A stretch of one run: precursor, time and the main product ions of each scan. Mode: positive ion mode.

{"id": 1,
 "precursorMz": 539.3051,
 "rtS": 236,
 "msms": [[89.0608,13],[143.1087,13],[177.1066,11],[189.1180,12],[215.1283,100],[225.1138,13],[225.1463,13],[259.1502,13],[277.0956,14],[436.1072,11],[464.2639,24],[519.3116,22],[523.3465,11],[530.3029,50],[530.8077,26],[531.3125,12],[536.2854,26],[536.3401,21],[536.7708,14],[537.2708,28],[537.3376,81],[537.7757,12]]}

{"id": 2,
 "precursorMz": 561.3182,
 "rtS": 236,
 "msms": [[89.0614,26],[121.0748,19],[125.0934,22],[133.0867,18],[167.1471,12],[171.0989,12],[177.1178,15],[187.1347,10],[189.1154,25],[199.1322,13],[215.1290,100],[216.1264,16],[309.2054,10],[323.1748,16],[486.2630,12],[541.8156,21],[552.3126,58],[552.8063,44],[558.2827,41],[558.7928,21],[559.2780,31],[559.3181,30]]}

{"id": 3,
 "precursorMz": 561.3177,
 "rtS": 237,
 "msms": [[89.0646,19],[133.0900,21],[135.0822,9],[151.0773,9],[189.1085,10],[215.1271,100],[259.1554,11],[335.1797,9],[347.1882,12],[393.2093,10],[407.2266,9],[464.2586,10],[530.2976,10],[546.3387,9],[547.3403,9],[549.8365,9],[552.3149,37],[552.8155,40],[558.2870,31],[558.7982,10],[559.2609,12],[559.3153,28]]}

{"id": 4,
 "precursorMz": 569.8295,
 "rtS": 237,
 "msms": [[89.0604,24],[121.0736,14],[125.0965,10],[133.0840,14],[143.1081,11],[166.0828,9],[177.1102,20],[189.1177,9],[197.1168,12],[215.1254,100],[216.1311,12],[229.1442,9],[259.1543,15],[303.1804,11],[352.1757,10],[391.2252,12],[464.2554,12],[552.3082,29],[552.8109,36],[566.3790,12],[567.3050,24],[568.2811,17]]}

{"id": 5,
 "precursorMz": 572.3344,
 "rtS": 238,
 "msms": [[89.0610,48],[133.0842,35],[177.1116,47],[189.1126,17],[215.1261,100],[216.1311,16],[223.1287,10],[259.1548,25],[303.1796,12],[345.1873,11],[347.2106,27],[420.2371,10],[552.3166,41],[552.8148,24],[561.3251,11],[562.3185,12],[563.8425,12],[569.2981,47],[569.8032,26],[570.2957,18],[570.3465,23],[570.8300,13]]}

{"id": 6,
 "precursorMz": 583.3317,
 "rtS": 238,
 "msms": [[89.0577,20],[133.0841,24],[145.0868,17],[184.0742,15],[199.1360,24],[215.1265,100],[216.1303,18],[259.1556,18],[331.1734,16],[379.7230,14],[486.7850,15],[498.2831,19],[537.2944,17],[538.2926,16],[572.3397,17],[574.3276,33],[574.8268,36],[580.3116,44],[580.3452,41],[580.8027,18],[581.3134,33],[581.3630,93]]}

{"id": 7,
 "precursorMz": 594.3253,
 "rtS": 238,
 "msms": [[89.0602,4],[133.0847,10],[177.1155,3],[189.1119,3],[197.1184,3],[199.1323,3],[215.1277,18],[301.1662,2],[303.1762,3],[486.2755,3],[498.2964,3],[574.3249,9],[574.8240,3],[575.3336,3],[583.8324,4],[584.3370,3],[585.3483,2],[591.3220,29],[591.8144,12],[592.3373,16],[592.8163,4],[594.3223,100]]}

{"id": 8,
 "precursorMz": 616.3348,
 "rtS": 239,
 "msms": [[133.0848,5],[177.1136,4],[215.1270,17],[245.9385,10],[246.9263,5],[265.9388,5],[267.9360,4],[274.9287,8],[289.9437,4],[333.9458,4],[393.9744,7],[413.9772,4],[475.9905,6],[477.9894,6],[540.0071,12],[596.3475,7],[605.8454,5],[613.3302,23],[613.8463,14],[614.3274,9],[614.3574,9],[616.3374,100]]}

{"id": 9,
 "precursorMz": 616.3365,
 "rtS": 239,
 "msms": [[89.0587,5],[193.1195,3],[210.9177,3],[215.1262,20],[243.9418,3],[245.9410,4],[246.9202,3],[247.9329,3],[331.9517,3],[393.9678,4],[475.9956,3],[540.0039,5],[558.0127,3],[596.3374,9],[596.8413,7],[597.3405,3],[605.3475,3],[606.3505,3],[613.3271,18],[613.8455,9],[614.3396,9],[616.3338,100]]}

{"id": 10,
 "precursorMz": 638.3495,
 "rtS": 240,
 "msms": [[89.0591,7],[125.0982,3],[133.0846,5],[199.1265,4],[215.1265,11],[255.1214,6],[291.1671,5],[295.2435,3],[335.1897,3],[423.1916,4],[508.2905,5],[607.3302,3],[617.3586,4],[618.3570,8],[618.8515,5],[627.3652,5],[627.8445,3],[635.3542,33],[635.4279,5],[635.8611,10],[636.3676,27],[638.3483,100]]}

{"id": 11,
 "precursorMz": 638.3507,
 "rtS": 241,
 "msms": [[89.0580,11],[101.0594,6],[117.0937,5],[121.0747,7],[133.0874,12],[171.1035,5],[199.1287,9],[215.1281,24],[227.0594,6],[239.1547,7],[303.1729,9],[347.2061,7],[435.2304,5],[605.3457,8],[618.2061,5],[618.8596,8],[627.8670,8],[635.2863,8],[635.3647,53],[635.8361,13],[636.3675,34],[638.3491,100]]}

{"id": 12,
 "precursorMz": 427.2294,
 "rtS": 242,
 "msms": [[89.0606,2],[109.1023,3],[127.0732,4],[133.0986,6],[135.0098,3],[165.1323,3],[188.8595,3],[199.1352,4],[209.1167,4],[209.1586,3],[211.0934,4],[214.1283,3],[215.1299,3],[288.1323,3],[335.6570,3],[345.8964,4],[407.2269,3],[409.2281,4],[409.8725,3],[425.2163,9],[425.2496,10],[427.2324,100]]}

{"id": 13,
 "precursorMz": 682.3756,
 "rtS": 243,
 "msms": [[89.0605,9],[133.0859,12],[199.1299,12],[215.1255,14],[227.0592,7],[235.0964,6],[237.1451,7],[251.0716,8],[260.1233,6],[269.1407,6],[295.1779,9],[353.2289,18],[421.2643,7],[495.2488,7],[639.3514,7],[662.4161,7],[679.3286,15],[679.3814,71],[679.8733,11],[680.3814,27],[680.8630,6],[682.3764,100]]}

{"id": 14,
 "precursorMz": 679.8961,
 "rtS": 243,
 "msms": [[89.0608,35],[121.0786,27],[193.1233,26],[196.0689,25],[199.1314,25],[215.1249,64],[218.0916,23],[237.1315,26],[351.1991,28],[353.2263,33],[364.1465,25],[368.2313,28],[481.2724,28],[661.3679,24],[662.3713,49],[671.8764,33],[676.3422,37],[677.2315,42],[677.3328,27],[677.3881,71],[678.3749,100],[679.8943,68]]}

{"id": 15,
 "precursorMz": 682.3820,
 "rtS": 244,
 "msms": [[89.0583,36],[125.0661,22],[126.0330,15],[133.0929,43],[177.1098,15],[184.0707,24],[199.1290,27],[211.1366,13],[215.1268,76],[303.1807,16],[319.2337,15],[344.1340,14],[351.2162,15],[353.2278,22],[403.2341,14],[421.7536,17],[479.7136,17],[649.3654,15],[679.3943,86],[679.8782,20],[680.3339,26],[680.3867,100]]}

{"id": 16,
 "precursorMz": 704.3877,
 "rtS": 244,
 "msms": [[151.0770,11],[177.1169,14],[193.1232,12],[197.1547,10],[215.1339,39],[218.0856,10],[229.1476,12],[311.1545,10],[339.1817,10],[354.2381,13],[355.6729,13],[510.2914,11],[525.2652,13],[584.8288,14],[645.3106,10],[691.8471,12],[693.9009,16],[701.3648,12],[701.4202,11],[701.8802,12],[702.3671,19],[704.3860,100]]}

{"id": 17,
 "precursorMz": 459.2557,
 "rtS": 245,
 "msms": [[111.0825,6],[127.0759,8],[133.0865,7],[143.1026,9],[147.1198,6],[204.1260,5],[205.1261,5],[215.1377,5],[245.1388,7],[263.1756,6],[267.1589,5],[285.0291,7],[285.1169,5],[365.6996,6],[366.0625,5],[377.2261,7],[407.2493,6],[441.2825,6],[442.2608,8],[443.2387,8],[457.2455,12],[459.2602,100]]}

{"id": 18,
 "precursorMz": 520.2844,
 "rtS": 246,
 "msms": [[125.0969,12],[127.0777,10],[128.0795,10],[155.1031,9],[173.0881,9],[199.1336,17],[200.1364,11],[209.1330,11],[209.1499,9],[237.1438,10],[282.1003,15],[356.1909,10],[365.2263,8],[418.6600,8],[500.3152,16],[500.7870,9],[517.2852,39],[517.7723,12],[518.2433,12],[518.2792,16],[518.3219,11],[520.2859,100]]}

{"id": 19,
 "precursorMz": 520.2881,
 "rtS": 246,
 "msms": [[89.0613,10],[107.0787,11],[133.0829,15],[173.0976,10],[173.1166,22],[189.1246,9],[199.1330,47],[200.1327,9],[203.1044,9],[215.1211,16],[281.1497,10],[313.1834,10],[330.1715,10],[343.1994,9],[372.1920,10],[456.2610,9],[517.2916,34],[517.7838,47],[518.2405,16],[518.2880,32],[518.7519,15],[520.2895,100]]}

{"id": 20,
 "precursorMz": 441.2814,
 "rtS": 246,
 "msms": [[93.0673,6],[121.0978,5],[125.0976,5],[139.1104,6],[156.0109,5],[161.1307,6],[165.0934,5],[188.0360,5],[207.0365,5],[209.0525,5],[219.0988,6],[309.2073,5],[317.2122,5],[323.1308,8],[360.2004,5],[402.3233,7],[404.4526,5],[425.2301,8],[430.7462,5],[438.2790,7],[439.2739,9],[441.2845,100]]}

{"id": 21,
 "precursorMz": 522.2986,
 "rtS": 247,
 "msms": [[89.0581,16],[177.1119,13],[194.1155,18],[199.1311,16],[211.1227,10],[215.1301,12],[219.1394,10],[223.1404,13],[239.1550,13],[252.1669,11],[260.1641,12],[279.0343,11],[309.1619,15],[359.6954,12],[489.3933,12],[493.2686,12],[503.2293,11],[519.1888,11],[519.3196,49],[520.2891,100],[520.7923,40],[522.2958,20]]}

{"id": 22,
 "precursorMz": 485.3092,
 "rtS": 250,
 "msms": [[87.0455,1],[119.0870,1],[121.0992,2],[123.0415,2],[123.0819,1],[131.0752,1],[133.0880,2],[143.1077,2],[166.0281,1],[177.1109,2],[181.1218,1],[183.1015,1],[216.1447,1],[227.1257,1],[249.0705,1],[451.2730,1],[467.2351,1],[477.2581,2],[477.3129,1],[483.2581,11],[483.2904,7],[485.3081,100]]}

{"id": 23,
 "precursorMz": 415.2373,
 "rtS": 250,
 "msms": [[90.0502,12],[109.1025,11],[125.0942,27],[185.1378,12],[189.1123,19],[191.0416,12],[207.1359,14],[223.1319,20],[227.1366,15],[233.0674,13],[297.2156,10],[310.2437,13],[321.1250,10],[335.1479,13],[338.6651,12],[372.8720,11],[377.2032,12],[379.2473,13],[402.0994,11],[413.1901,25],[413.2719,12],[415.2396,100]]}

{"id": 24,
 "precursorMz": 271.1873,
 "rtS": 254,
 "msms": [[105.0721,4],[133.9713,5],[143.0853,4],[151.0769,5],[161.0110,6],[161.1225,7],[169.0829,7],[192.1419,6],[201.1251,5],[205.0810,7],[225.0567,4],[227.0630,8],[243.1581,5],[247.1196,8],[251.0537,8],[251.1562,6],[252.2378,4],[265.0882,11],[269.1540,5],[271.1863,100]]}

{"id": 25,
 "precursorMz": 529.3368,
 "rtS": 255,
 "msms": [[89.0584,6],[105.0725,2],[123.0781,2],[125.0612,2],[125.0981,2],[133.0838,3],[141.0918,2],[143.1060,3],[177.1099,2],[223.1367,2],[239.1708,3],[339.2364,2],[413.2580,2],[423.2977,2],[441.1755,2],[503.2925,2],[509.2620,2],[522.2993,2],[526.2870,3],[527.3074,14],[527.7601,2],[529.3359,100]]}

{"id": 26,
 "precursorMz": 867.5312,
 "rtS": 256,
 "msms": [[125.0861,3],[133.0828,4],[178.1156,3],[211.0647,4],[221.9771,3],[269.1386,3],[301.1661,3],[308.1513,3],[316.1311,3],[411.1610,3],[451.2148,4],[475.2534,3],[479.2286,3],[491.2262,3],[527.2700,3],[587.3293,4],[767.4596,4],[823.3365,3],[856.4446,6],[863.9658,3],[865.5087,6],[867.5264,100]]}

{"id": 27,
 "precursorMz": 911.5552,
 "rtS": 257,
 "msms": [[146.1224,4],[188.0733,4],[199.1276,4],[207.0652,5],[239.0851,4],[365.2052,4],[431.1952,4],[501.2580,4],[515.2477,5],[537.2909,6],[577.8496,6],[603.2144,4],[673.2147,5],[707.2764,5],[907.4506,4],[907.4932,4],[907.6033,6],[908.5203,6],[908.5975,5],[909.3134,4],[909.5286,17],[911.5557,100]]}

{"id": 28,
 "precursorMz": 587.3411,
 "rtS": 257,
 "msms": [[85.0653,6],[95.0491,9],[125.0593,9],[127.0772,12],[165.0905,7],[181.0698,7],[213.1122,9],[215.1761,6],[220.0674,8],[231.0651,7],[263.1025,6],[266.0754,7],[277.1390,7],[309.2053,6],[357.1475,6],[427.2664,6],[570.3473,7],[583.7954,10],[584.3315,8],[585.2996,20],[585.8206,12],[587.3400,100]]}

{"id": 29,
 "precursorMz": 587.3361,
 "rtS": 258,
 "msms": [[87.0463,8],[89.0622,17],[119.0828,11],[133.0857,10],[135.0826,10],[163.1095,9],[183.1371,9],[189.1180,10],[215.1297,9],[226.0784,9],[271.1266,7],[429.2082,14],[546.1374,8],[551.3168,12],[559.3227,11],[569.3344,9],[570.3264,8],[584.3063,15],[584.3517,10],[585.2980,28],[585.3337,31],[587.3359,100]]}

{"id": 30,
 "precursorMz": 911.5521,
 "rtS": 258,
 "msms": [[143.1046,4],[190.1217,3],[237.1247,4],[250.1146,3],[323.9875,3],[351.2101,4],[357.1765,3],[473.2035,3],[484.6569,3],[545.2969,3],[555.2957,4],[577.2951,3],[581.3126,3],[602.7855,5],[663.3622,3],[789.7507,3],[894.5033,3],[907.4919,5],[907.5664,5],[909.4214,3],[909.5255,10],[911.5558,100]]}

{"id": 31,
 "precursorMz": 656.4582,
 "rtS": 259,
 "msms": [[107.0851,22],[133.0842,35],[145.0842,19],[163.1102,18],[188.1049,18],[199.1340,100],[203.1038,18],[215.1045,20],[215.1293,35],[239.1683,41],[321.2549,44],[339.2510,25],[340.2561,23],[377.1925,25],[503.2737,23],[503.3180,30],[504.3175,19],[541.3629,22],[651.3743,22],[654.3394,25],[654.4034,25],[656.4554,44]]}

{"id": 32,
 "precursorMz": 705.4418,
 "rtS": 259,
 "msms": [[135.1134,2],[143.1115,2],[156.0099,2],[331.1384,2],[346.1749,2],[350.2056,2],[363.2169,2],[397.0255,2],[421.2196,3],[429.2539,2],[447.2190,2],[461.2305,2],[470.2440,2],[479.3501,2],[598.3885,2],[660.2740,2],[693.2617,3],[701.8817,3],[702.4319,2],[703.3962,9],[703.8581,2],[705.4369,100]]}

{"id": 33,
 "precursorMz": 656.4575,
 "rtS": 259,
 "msms": [[161.1350,36],[199.1326,75],[209.1137,27],[215.1166,43],[239.1619,100],[321.2488,56],[338.2520,30],[349.1902,45],[389.2263,34],[422.0935,33],[463.2959,42],[495.1804,27],[499.1838,34],[503.3267,38],[561.3242,52],[603.4069,38],[639.3663,37],[653.3152,27],[653.3635,31],[653.4088,47],[654.3948,41],[656.4566,73]]}

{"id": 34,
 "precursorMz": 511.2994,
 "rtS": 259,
 "msms": [[105.0753,9],[133.0864,17],[137.0560,10],[177.0896,11],[189.1180,11],[199.1315,10],[200.1500,10],[295.1299,9],[340.1573,7],[343.1932,8],[392.2181,7],[399.2195,7],[449.2325,12],[454.2795,8],[473.3733,7],[491.2791,10],[508.2908,64],[508.3345,9],[508.7945,56],[509.2215,11],[509.3217,63],[511.2975,100]]}

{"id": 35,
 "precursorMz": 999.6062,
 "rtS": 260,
 "msms": [[173.0791,2],[189.1133,3],[223.1166,2],[239.1636,5],[263.1626,2],[282.0751,2],[405.2393,2],[493.2807,3],[519.1888,3],[549.2762,3],[554.3010,2],[565.2845,3],[726.2272,3],[803.4953,3],[968.8634,3],[986.6223,3],[995.6515,3],[996.5310,3],[997.3604,6],[997.5221,3],[997.5807,4],[999.6107,100]]}

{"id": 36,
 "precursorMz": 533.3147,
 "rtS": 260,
 "msms": [[89.0604,11],[133.1021,11],[149.1303,7],[183.0996,8],[199.1318,15],[233.1081,7],[238.1278,8],[241.0842,6],[274.1321,7],[311.1792,6],[331.1514,7],[333.1751,7],[335.1833,7],[478.2769,9],[481.2709,8],[514.3001,8],[526.3158,7],[530.2982,21],[530.7962,27],[531.2518,8],[531.2991,41],[533.3115,100]]}

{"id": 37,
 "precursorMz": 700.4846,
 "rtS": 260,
 "msms": [[133.0857,24],[199.1318,33],[205.1258,23],[213.1476,28],[239.1638,55],[289.1974,23],[321.2414,35],[322.2399,22],[339.2507,29],[383.1673,29],[454.6788,26],[467.0559,23],[467.1198,24],[491.2442,26],[544.3152,22],[547.3364,39],[605.3302,26],[647.4398,23],[679.3991,25],[697.3904,29],[698.3661,48],[700.4855,100]]}

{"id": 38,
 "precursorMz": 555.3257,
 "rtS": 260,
 "msms": [[95.0864,10],[119.0826,6],[133.1021,6],[143.1055,7],[167.0703,7],[173.1179,7],[199.0345,7],[199.1369,11],[239.1710,7],[255.1619,7],[277.2155,8],[309.2155,6],[464.2473,7],[499.3082,7],[517.3261,7],[519.3277,7],[552.3178,48],[552.8116,29],[553.2547,9],[553.3008,17],[553.3438,9],[555.3267,100]]}

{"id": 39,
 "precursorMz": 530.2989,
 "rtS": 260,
 "msms": [[124.1221,44],[151.1095,58],[165.0956,48],[199.1364,91],[209.1526,45],[213.1516,47],[224.1419,45],[231.1598,43],[235.1169,56],[235.1776,43],[245.0676,62],[249.1494,53],[337.1810,43],[365.6853,51],[367.1821,44],[460.2272,43],[497.2803,48],[521.7878,58],[527.3115,100],[528.2701,47],[528.3063,84],[528.3446,44]]}

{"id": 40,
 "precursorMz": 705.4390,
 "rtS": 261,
 "msms": [[133.0831,2],[215.1240,2],[239.1626,2],[315.1514,2],[339.2550,3],[349.1803,2],[375.2081,2],[406.1889,2],[515.2933,2],[598.3101,2],[648.3965,2],[657.3276,2],[663.3863,2],[688.3608,2],[689.4561,2],[690.4442,2],[702.3582,4],[702.8855,3],[703.2919,3],[703.3351,3],[703.4097,10],[705.4385,100]]}

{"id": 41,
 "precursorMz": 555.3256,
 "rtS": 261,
 "msms": [[81.0685,10],[89.0553,16],[99.0760,13],[127.1087,9],[135.0797,10],[157.1004,8],[177.1146,15],[184.0712,12],[199.1310,9],[207.1461,8],[227.1394,9],[239.1641,12],[245.0667,9],[303.1454,11],[339.2555,9],[379.2343,9],[461.1129,9],[535.2726,9],[552.3181,76],[552.8201,17],[553.3093,40],[555.3249,100]]}

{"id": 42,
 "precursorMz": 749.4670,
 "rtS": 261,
 "msms": [[85.0683,3],[223.1643,5],[235.0987,3],[273.1518,3],[419.2318,3],[423.2319,3],[442.6666,3],[532.2153,3],[546.2862,3],[640.4648,3],[701.3837,5],[711.4233,4],[725.1895,3],[733.6158,3],[745.4783,3],[746.3446,4],[746.4050,5],[746.4587,3],[746.8725,7],[747.3921,8],[747.4814,6],[749.4641,100]]}

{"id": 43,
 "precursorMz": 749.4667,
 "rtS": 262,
 "msms": [[89.0619,4],[181.0949,3],[211.0731,3],[244.0882,3],[319.2156,4],[339.2464,3],[359.1626,3],[361.1528,3],[385.6904,3],[419.2405,5],[459.2485,3],[491.2074,4],[497.1684,3],[648.4603,3],[729.4233,3],[743.2230,3],[745.3921,4],[746.4249,3],[746.9092,3],[747.4064,7],[747.4536,9],[749.4622,100]]}

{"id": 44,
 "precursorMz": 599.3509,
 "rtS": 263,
 "msms": [[81.0719,5],[89.0601,5],[133.0842,5],[149.0932,6],[183.1410,5],[199.1298,8],[211.0717,5],[239.1658,5],[277.2133,5],[281.1576,27],[339.2508,5],[347.1484,5],[456.2573,5],[508.2806,5],[520.8041,7],[537.2870,7],[596.3442,44],[596.8482,15],[597.2844,8],[597.3090,7],[597.3626,6],[599.3481,100]]}

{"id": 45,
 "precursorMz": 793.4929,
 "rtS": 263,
 "msms": [[125.0951,4],[153.0905,4],[177.2232,4],[184.0728,4],[221.1152,5],[239.1594,4],[283.1141,4],[291.1607,4],[293.1008,4],[296.1120,4],[344.1865,4],[393.1575,4],[408.1297,4],[438.2319,4],[439.2777,4],[635.3425,4],[703.3658,4],[758.2417,5],[766.4239,4],[790.4786,4],[791.4493,19],[793.4997,100]]}

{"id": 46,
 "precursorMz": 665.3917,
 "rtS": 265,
 "msms": [[80.0543,4],[172.1050,4],[215.1275,5],[216.1333,4],[280.1420,4],[305.1414,5],[313.1845,5],[321.2473,4],[339.2505,5],[403.2064,4],[403.2364,6],[505.2638,4],[586.8699,5],[628.3641,4],[662.3813,24],[662.8885,20],[663.2415,5],[663.2775,4],[663.3422,14],[663.4102,14],[663.8619,4],[665.3910,100]]}

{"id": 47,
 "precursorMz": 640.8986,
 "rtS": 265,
 "msms": [[89.0607,54],[107.0880,48],[133.0839,89],[143.1070,39],[187.1331,40],[197.1199,37],[199.1332,100],[215.1292,69],[343.2116,60],[347.1859,45],[428.2222,43],[433.1866,39],[544.3225,60],[564.3295,50],[604.3509,49],[614.8800,53],[623.3730,51],[637.4023,38],[638.2960,36],[638.3600,89],[638.8354,36],[639.3425,53]]}

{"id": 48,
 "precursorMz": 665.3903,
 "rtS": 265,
 "msms": [[81.0707,6],[187.1060,5],[189.1224,4],[199.1362,5],[200.1341,7],[207.0564,5],[229.1824,4],[235.0752,4],[239.1626,5],[321.2461,5],[322.1948,4],[505.2935,4],[586.3483,9],[586.8386,5],[627.8765,4],[629.3503,4],[636.3818,4],[662.3828,17],[662.8875,20],[663.3776,24],[663.8818,9],[665.3870,100]]}

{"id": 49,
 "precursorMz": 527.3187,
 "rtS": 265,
 "msms": [[79.0582,4],[81.0740,4],[133.0832,5],[151.1110,7],[163.1125,6],[184.0693,5],[205.0558,4],[215.1278,10],[245.0697,5],[275.1352,4],[283.1418,5],[379.2194,4],[398.2023,5],[427.2345,6],[471.7748,4],[479.4616,4],[506.2638,4],[507.3493,8],[524.2289,5],[524.2975,9],[525.2792,13],[527.3192,100]]}

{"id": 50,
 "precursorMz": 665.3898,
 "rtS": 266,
 "msms": [[133.0839,6],[187.1316,6],[199.1340,10],[215.1222,12],[215.1518,7],[233.0636,6],[251.1317,6],[276.1670,6],[335.1916,8],[439.2641,7],[447.2269,7],[575.3354,7],[619.4068,6],[636.2120,6],[636.3813,6],[636.8832,12],[644.3738,7],[662.3818,36],[662.9061,21],[663.3423,23],[663.4059,11],[665.3864,100]]}

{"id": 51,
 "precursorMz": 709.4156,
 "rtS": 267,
 "msms": [[87.0455,6],[176.0590,5],[177.1195,8],[199.1340,6],[215.1253,8],[241.1374,6],[259.1562,11],[309.1245,6],[321.2365,5],[339.2559,12],[352.1861,6],[524.2241,6],[610.3511,9],[611.3384,7],[625.3365,7],[681.4224,5],[689.4160,7],[706.4105,19],[706.9094,30],[707.4136,26],[707.9053,5],[709.4155,100]]}

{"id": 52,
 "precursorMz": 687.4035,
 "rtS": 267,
 "msms": [[101.0514,10],[180.1347,10],[230.1531,10],[239.1682,17],[240.1618,10],[321.2393,16],[364.1756,15],[391.2104,9],[392.6530,9],[485.2176,10],[655.3654,10],[658.7129,12],[661.3569,9],[669.3672,13],[674.3711,9],[683.8983,10],[684.3992,32],[684.9103,32],[685.1911,10],[685.3731,28],[685.8602,11],[687.4052,100]]}

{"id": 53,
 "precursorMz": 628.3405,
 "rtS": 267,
 "msms": [[89.0672,11],[147.0827,14],[187.1284,13],[193.1197,11],[197.1147,15],[215.1282,22],[245.1435,15],[251.1406,12],[316.1676,13],[470.1776,12],[475.2705,12],[543.3260,12],[593.8639,12],[608.3266,16],[608.8472,23],[625.0324,16],[625.3229,51],[625.8202,15],[625.8573,43],[626.3513,38],[626.4131,12],[628.3376,100]]}

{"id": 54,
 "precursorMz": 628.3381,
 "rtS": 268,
 "msms": [[133.0825,27],[183.1086,13],[189.0907,13],[197.1163,13],[199.1318,14],[200.1341,14],[201.1162,20],[209.1154,20],[215.1263,37],[221.1389,13],[245.1388,14],[247.1299,14],[248.1419,14],[307.1860,13],[333.1793,13],[625.2651,28],[625.3220,39],[625.8533,28],[626.3113,48],[626.3870,21],[626.8248,21],[628.3348,100]]}

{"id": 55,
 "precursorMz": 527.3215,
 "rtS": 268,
 "msms": [[119.0822,6],[125.0983,15],[147.0808,6],[149.0943,6],[159.1146,5],[168.1110,5],[173.0914,5],[189.0330,4],[189.1043,5],[259.1545,5],[273.1540,5],[273.1921,6],[345.1407,5],[359.1387,6],[427.2276,4],[489.3564,6],[506.3257,5],[507.2889,4],[524.2812,6],[525.2872,14],[525.7968,6],[527.3168,100]]}

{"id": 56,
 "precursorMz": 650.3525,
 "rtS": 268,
 "msms": [[197.1278,13],[201.1084,29],[203.1023,13],[215.1331,33],[219.1189,13],[221.1336,13],[240.0085,15],[293.2100,15],[348.2249,13],[371.1876,19],[377.1888,17],[444.1347,13],[509.7644,13],[573.3138,22],[603.3341,16],[631.3137,13],[639.3568,18],[647.3589,63],[647.4078,29],[647.8441,42],[648.3721,53],[650.3505,100]]}

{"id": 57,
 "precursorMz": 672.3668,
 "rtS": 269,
 "msms": [[89.0623,11],[157.1254,11],[177.1099,12],[189.1104,12],[199.1317,15],[201.1138,19],[215.1272,49],[283.1728,11],[305.1289,10],[415.2365,10],[517.2766,11],[563.8390,15],[629.3458,12],[662.3762,13],[668.8669,14],[669.3402,23],[669.3859,35],[669.8702,26],[669.9185,12],[670.3098,13],[670.3878,38],[672.3630,100]]}

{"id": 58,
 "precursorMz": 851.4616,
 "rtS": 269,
 "msms": [[101.0613,9],[121.1080,5],[151.0731,6],[161.0631,5],[215.1029,5],[228.0590,6],[259.1600,6],[283.1567,7],[289.2434,5],[296.1404,6],[327.2206,5],[436.2337,6],[449.2621,6],[503.1386,5],[647.7051,6],[665.3008,5],[696.4031,5],[755.2627,6],[807.8535,6],[847.4544,6],[849.4545,25],[851.4628,100]]}

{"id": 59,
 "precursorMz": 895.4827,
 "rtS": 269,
 "msms": [[81.0693,3],[91.0290,3],[199.1352,5],[215.1265,5],[260.0626,4],[293.0839,4],[355.1303,3],[359.3745,4],[407.1291,3],[470.2079,4],[479.6953,4],[484.1977,4],[497.2137,4],[503.3044,4],[828.9574,3],[891.4341,3],[891.5424,5],[892.5579,4],[893.3915,4],[893.4756,6],[893.5317,6],[895.4883,100]]}

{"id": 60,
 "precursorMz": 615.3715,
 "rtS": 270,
 "msms": [[133.0871,9],[165.0583,6],[177.1145,9],[194.0970,5],[201.1029,7],[204.9740,5],[213.0434,7],[244.9231,6],[245.9781,6],[359.1664,5],[393.2057,9],[409.1986,8],[413.2145,6],[459.2491,7],[485.2827,6],[495.7123,7],[601.3330,6],[612.3262,17],[612.8245,12],[613.3327,45],[613.8315,8],[615.3691,100]]}

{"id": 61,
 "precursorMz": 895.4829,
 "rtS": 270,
 "msms": [[111.0745,5],[184.0738,7],[200.1274,4],[215.1240,5],[263.0775,4],[303.1791,4],[333.1623,5],[504.2660,4],[512.9364,4],[532.2338,3],[593.2311,4],[608.3143,3],[707.3707,5],[811.3876,4],[863.0383,5],[891.5359,6],[892.3622,5],[892.4387,5],[892.5094,7],[893.4866,7],[893.5495,4],[895.4865,100]]}

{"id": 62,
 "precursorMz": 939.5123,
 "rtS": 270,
 "msms": [[186.0773,2],[209.0302,3],[215.1323,3],[216.1312,4],[443.2097,2],[481.2458,2],[561.3364,3],[579.7427,2],[676.2781,3],[706.1846,2],[757.7478,2],[791.8958,2],[851.4130,2],[889.8751,2],[918.5370,2],[935.4684,3],[935.5123,3],[936.5314,3],[937.1378,2],[937.4984,6],[937.5723,3],[939.5170,100]]}

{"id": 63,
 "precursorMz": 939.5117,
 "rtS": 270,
 "msms": [[183.0268,2],[215.1263,5],[216.1416,2],[227.1694,2],[293.1219,3],[332.9758,2],[347.1536,2],[347.1991,2],[419.2137,2],[489.3105,3],[517.0432,2],[537.2860,2],[702.3762,2],[748.7663,2],[751.4128,3],[806.9911,2],[935.5536,5],[936.5323,4],[937.3531,2],[937.5098,5],[937.5745,3],[939.5140,100]]}
